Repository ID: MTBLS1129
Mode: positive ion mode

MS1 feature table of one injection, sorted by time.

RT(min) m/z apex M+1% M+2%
2.97 606.845 1.1e4 51 -
2.98 503.229 7.1e3 42 -
2.98 464.551 5.7e3 - -
2.98 705.843 1.4e4 77 -
2.98 498.022 1.2e4 - -
2.98 497.772 1.1e4 78 -
2.98 522.206 9.7e3 59 -
2.98 478.456 8.0e3 - -
2.98 276.126 7.5e3 - -
2.98 375.579 6.3e3 - -
2.98 956.734 6.1e3 - -
2.99 468.969 4.0e4 - -
2.99 468.716 3.5e4 59 -
2.99 624.617 2.3e4 101 -
2.99 917.448 1.9e4 96 -
2.99 523.937 1.4e4 - -
2.99 375.375 1.1e4 - -
2.99 375.177 1.0e4 - -
2.99 478.204 7.7e3 - -
2.99 637.266 6.6e3 105 -
2.99 441.292 6.4e3 - -
2.99 956.886 5.9e3 - -
2.99 663.350 5.6e3 67 -
2.99 619.296 5.5e3 106 -
3.00 523.929 1.3e4 - -
3.00 664.662 1.1e4 112 -
3.00 469.465 8.4e3 - -
3.00 465.227 6.4e3 - -
3.00 357.669 6.2e3 - -
3.00 436.753 2.0e4 - -
3.00 437.252 2.0e4 10 8
3.00 265.223 1.9e4 38 -
3.01 524.782 2.0e4 62 -
3.01 654.862 6.8e3 - -
3.02 241.981 3.1e4 - -
3.02 316.055 2.1e4 - -
3.02 188.918 1.2e4 - -
3.02 273.955 1.2e4 - -
3.02 194.153 1.1e4 - -
3.02 318.875 1.0e4 - -
3.02 231.908 1.0e4 - -
3.02 101.950 9.6e3 - -
3.02 280.095 7.4e3 - -
3.02 239.966 7.4e3 - -
3.02 765.383 6.8e3 80 -
3.03 472.769 6.3e3 74 -
3.03 608.385 1.6e4 27 -
3.03 255.945 1.4e4 - -
3.03 783.852 1.1e4 83 -
3.04 830.419 2.8e4 91 -
3.04 566.601 2.4e4 104 -
3.04 425.202 2.3e4 37 -
3.04 425.454 1.9e4 - -
3.04 547.948 9.1e3 126 -
3.04 272.936 7.6e3 - -
3.04 497.575 1.8e4 78 -
3.05 665.347 1.1e4 30 -
3.05 527.765 1.6e4 60 -
3.05 400.196 7.9e3 - -
3.05 643.322 6.1e3 98 -
3.05 324.119 6.1e3 - -
3.06 520.271 5.6e4 81 -
3.06 779.894 1.4e4 62 -
3.06 532.920 1.2e4 67 -
3.06 780.395 1.1e4 - -
3.06 399.938 7.2e3 50 -
3.06 457.006 5.6e3 61 -
3.06 689.313 8.6e3 - -
3.06 524.943 8.0e3 - -
3.06 272.933 7.8e3 - -
3.06 525.272 7.4e3 - -
3.06 689.512 6.6e3 - -
3.06 861.134 6.6e3 72 -
3.07 689.115 1.1e4 - -
3.07 551.697 1.1e4 - -
3.07 551.899 9.7e3 - -
3.07 861.389 6.9e3 - -
3.07 551.496 6.9e3 - -
3.07 552.096 5.9e3 - -
3.08 123.040 1.2e4 - -
3.08 690.343 1.2e4 33 -
3.08 588.870 1.1e4 60 -
3.08 364.651 7.8e3 40 -
3.08 817.937 7.3e3 106 -
3.08 484.246 5.7e3 53 -
3.08 627.644 1.5e4 97 -
3.08 721.346 1.5e4 82 -
3.08 558.273 1.1e4 87 -
3.08 536.250 9.3e3 91 -
3.08 493.885 8.2e3 86 -
3.08 370.666 6.6e3 - -
3.08 370.915 5.5e3 - -
3.09 556.989 3.5e4 90 -
3.09 491.260 8.9e3 94 -
3.09 558.279 8.5e3 - -
3.09 427.483 8.5e3 45 -
3.09 834.983 8.3e3 79 -
3.09 427.735 7.1e3 - -
3.09 736.873 2.6e4 79 -
3.09 466.764 1.1e4 - -
